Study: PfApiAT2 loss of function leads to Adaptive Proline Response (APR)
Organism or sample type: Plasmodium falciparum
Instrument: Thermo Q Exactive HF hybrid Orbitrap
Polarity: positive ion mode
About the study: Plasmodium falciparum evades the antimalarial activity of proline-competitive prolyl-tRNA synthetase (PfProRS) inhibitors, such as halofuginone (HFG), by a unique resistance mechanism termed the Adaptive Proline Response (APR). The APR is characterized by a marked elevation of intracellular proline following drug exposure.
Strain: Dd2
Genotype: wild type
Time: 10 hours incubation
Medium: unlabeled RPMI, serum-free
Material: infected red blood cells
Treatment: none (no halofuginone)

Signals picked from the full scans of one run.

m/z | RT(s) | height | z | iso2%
723.287 | 831 | 3.0e5 | - | -
719.188 | 831 | 2.9e5 | - | -
796.156 | 831 | 5.7e5 | - | -
689.545 | 831 | 4.2e5 | - | -
720.237 | 831 | 2.9e5 | 3 | -
721.381 | 831 | 2.8e6 | - | -
795.999 | 831 | 4.0e5 | - | -
755.346 | 831 | 3.2e5 | - | -
759.200 | 831 | 3.1e5 | - | -
794.317 | 831 | 7.7e5 | - | -
755.247 | 831 | 4.0e5 | 1 | -
798.472 | 831 | 3.9e5 | - | -
799.208 | 831 | 3.0e5 | - | -
754.446 | 832 | 3.9e5 | - | -
798.366 | 832 | 3.7e5 | - | -
759.449 | 832 | 3.2e5 | - | -
793.363 | 832 | 2.9e5 | - | -
756.447 | 832 | 6.0e5 | - | -
688.226 | 832 | 3.9e5 | - | -
718.521 | 832 | 3.5e5 | - | -
797.999 | 832 | 3.4e5 | - | -
719.287 | 832 | 3.3e5 | - | -
792.521 | 832 | 3.3e5 | - | -
792.211 | 832 | 3.1e5 | - | -
754.199 | 832 | 2.9e5 | - | -
757.549 | 832 | 1.7e6 | - | -
721.573 | 832 | 1.1e6 | - | -
796.366 | 832 | 6.7e5 | - | -
799.314 | 832 | 5.9e5 | - | -
719.330 | 832 | 4.7e5 | - | -
794.114 | 832 | 4.0e5 | - | -
686.590 | 832 | 3.8e5 | - | -
797.736 | 832 | 3.8e5 | - | -
793.418 | 832 | 3.5e5 | - | -
795.367 | 832 | 2.9e5 | - | -
793.156 | 832 | 2.8e5 | - | -
722.190 | 832 | 2.8e5 | - | -
794.570 | 832 | 5.0e5 | - | -
721.667 | 832 | 4.9e5 | 1 | -
794.893 | 832 | 3.9e5 | - | -
765.402 | 832 | 3.7e5 | - | -
686.635 | 832 | 3.1e5 | - | -
717.856 | 832 | 2.9e5 | - | -
794.680 | 833 | 5.3e5 | - | -
793.890 | 833 | 4.6e5 | - | -
757.798 | 833 | 4.5e5 | - | -
798.683 | 833 | 4.0e5 | - | -
720.717 | 833 | 3.6e5 | - | -
687.726 | 833 | 3.5e5 | - | -
719.189 | 833 | 3.0e5 | - | -
795.422 | 833 | 2.9e5 | - | -
792.676 | 833 | 2.8e5 | - | -
758.699 | 833 | 2.8e5 | - | -
717.666 | 833 | 2.7e5 | - | -
688.682 | 833 | 1.9e6 | - | -
688.637 | 833 | 1.5e6 | - | -
755.645 | 833 | 5.3e5 | - | -
754.546 | 833 | 4.9e5 | - | -
754.846 | 833 | 4.3e5 | - | -
753.545 | 833 | 4.1e5 | - | -
757.199 | 833 | 3.4e6 | - | -
794.467 | 833 | 8.2e5 | - | -
658.611 | 833 | 7.3e5 | - | -
755.298 | 833 | 5.7e5 | - | -
758.345 | 833 | 5.3e5 | 1 | -
756.949 | 833 | 4.8e5 | - | -
755.196 | 833 | 4.0e5 | - | -
753.696 | 833 | 3.7e5 | - | -
631.294 | 833 | 3.7e5 | - | -
687.636 | 833 | 3.6e5 | - | -
718.618 | 833 | 3.5e5 | - | -
756.247 | 833 | 2.9e5 | - | -
688.408 | 834 | 1.7e6 | - | -
794.734 | 834 | 7.2e5 | - | -
754.948 | 834 | 4.6e5 | 2 | -
759.946 | 834 | 3.1e5 | - | -
717.615 | 834 | 2.8e5 | - | -
657.780 | 834 | 2.8e5 | - | -
758.546 | 834 | 2.7e5 | - | -
797.262 | 834 | 2.9e6 | - | -
688.364 | 834 | 1.2e6 | - | -
722.239 | 834 | 7.8e5 | - | -
796.104 | 834 | 5.3e5 | - | -
722.331 | 834 | 5.0e5 | - | -
688.865 | 834 | 4.0e5 | - | -
795.575 | 834 | 3.5e5 | - | -
798.050 | 834 | 3.4e5 | - | -
719.763 | 834 | 2.8e5 | - | -
721.285 | 834 | 3.2e6 | - | -
721.142 | 834 | 2.6e6 | - | -
688.591 | 834 | 2.0e6 | - | -
797.367 | 834 | 1.9e6 | 1 | 19
688.728 | 834 | 9.1e5 | - | -
794.785 | 834 | 5.7e5 | - | -
754.295 | 834 | 5.0e5 | - | -
719.144 | 834 | 4.3e5 | - | -
754.998 | 834 | 4.0e5 | 2 | -
792.051 | 834 | 3.4e5 | - | -
757.449 | 834 | 2.7e6 | - | -
796.893 | 834 | 2.6e6 | - | -
757.098 | 834 | 2.1e6 | - | -
797.421 | 834 | 1.8e6 | - | -
796.841 | 834 | 1.4e6 | - | -
794.368 | 834 | 8.1e5 | - | -
794.520 | 834 | 5.9e5 | 1 | 59
720.287 | 834 | 5.5e5 | - | -
797.578 | 834 | 5.2e5 | 1 | -
758.298 | 834 | 5.0e5 | - | -
756.733 | 834 | 4.3e5 | - | -
755.098 | 834 | 4.2e5 | - | -
719.097 | 834 | 3.7e5 | - | -
793.314 | 834 | 3.6e5 | - | -
685.227 | 834 | 3.2e5 | - | -
719.513 | 834 | 2.9e5 | - | -
757.148 | 835 | 2.7e6 | - | -
688.545 | 835 | 2.1e6 | - | -
757.048 | 835 | 1.8e6 | - | -
658.654 | 835 | 1.1e6 | - | -
721.001 | 835 | 9.9e5 | - | -
658.524 | 835 | 8.9e5 | - | -
757.699 | 835 | 8.7e5 | 2 | -
756.999 | 835 | 7.9e5 | - | -
756.645 | 835 | 5.9e5 | - | -
756.689 | 835 | 5.8e5 | - | -
631.333 | 835 | 5.1e5 | - | -
658.479 | 835 | 5.0e5 | - | -
796.421 | 835 | 4.9e5 | - | -
759.299 | 835 | 4.6e5 | - | -
720.667 | 835 | 4.6e5 | - | -
756.097 | 835 | 4.0e5 | - | -
657.956 | 835 | 4.0e5 | - | -
798.526 | 835 | 4.0e5 | - | -
795.999 | 835 | 3.9e5 | - | -
686.544 | 835 | 3.4e5 | - | -
758.342 | 835 | 3.3e5 | - | -
796.051 | 835 | 3.2e5 | - | -
793.681 | 835 | 2.9e5 | - | -
796.578 | 835 | 2.8e5 | - | -
720.475 | 835 | 7.1e5 | - | -
794.267 | 835 | 6.3e5 | - | -
722.287 | 835 | 4.5e5 | 3 | -
799.155 | 835 | 4.0e5 | - | -
758.599 | 835 | 3.2e5 | - | -
797.315 | 835 | 2.1e6 | - | -
755.743 | 835 | 5.9e5 | - | -
687.863 | 835 | 4.8e5 | - | -
719.047 | 835 | 3.8e5 | - | -
720.810 | 835 | 3.5e5 | - | -
798.631 | 835 | 3.5e5 | - | -
795.204 | 835 | 2.9e5 | - | -
723.807 | 835 | 2.8e5 | - | -
794.216 | 835 | 9.6e5 | - | -
758.448 | 835 | 5.5e5 | 1 | -
793.994 | 835 | 4.6e5 | - | -
754.348 | 835 | 4.6e5 | - | -
722.147 | 835 | 4.0e5 | 3 | -
720.330 | 835 | 3.5e5 | - | -
722.426 | 836 | 5.5e5 | - | -
722.378 | 836 | 5.0e5 | - | -
718.051 | 836 | 3.2e5 | - | -
214.099 | 836 | 3.0e5 | - | -
754.748 | 836 | 3.0e5 | - | -
799.943 | 836 | 2.8e5 | - | -
796.946 | 836 | 3.2e6 | - | -
721.095 | 836 | 1.5e6 | 3 | -
721.048 | 836 | 1.0e6 | - | -
794.840 | 836 | 5.8e5 | - | -
688.819 | 836 | 5.5e5 | - | -
687.954 | 836 | 4.5e5 | - | -
755.797 | 836 | 3.9e5 | 2 | -
688.454 | 836 | 2.0e6 | - | -
756.593 | 836 | 8.2e5 | - | -
794.051 | 836 | 7.2e5 | - | -
796.154 | 836 | 6.6e5 | - | -
798.262 | 836 | 6.3e5 | 1 | -
798.421 | 836 | 5.7e5 | - | -
754.197 | 836 | 2.9e5 | - | -
721.190 | 837 | 3.2e6 | - | -
757.600 | 837 | 1.6e6 | - | -
794.165 | 837 | 7.0e5 | - | -
794.264 | 837 | 6.7e5 | - | -
796.210 | 837 | 6.2e5 | - | -
755.049 | 837 | 4.8e5 | - | -
795.470 | 837 | 4.7e5 | - | -
793.362 | 837 | 3.9e5 | - | -
718.426 | 837 | 3.5e5 | - | -
720.951 | 837 | 3.2e5 | - | -
756.398 | 837 | 9.9e5 | - | -
756.998 | 837 | 8.4e5 | - | -
758.399 | 837 | 5.2e5 | - | -
658.435 | 837 | 4.8e5 | - | -
756.696 | 837 | 4.0e5 | - | -
758.649 | 837 | 3.3e5 | - | -
796.630 | 837 | 3.2e5 | - | -
790.839 | 837 | 3.1e5 | - | -
721.808 | 837 | 2.9e5 | - | -
658.784 | 837 | 8.7e5 | - | -
796.789 | 837 | 7.6e5 | - | -
796.525 | 837 | 6.1e5 | - | -
720.571 | 837 | 5.7e5 | - | -
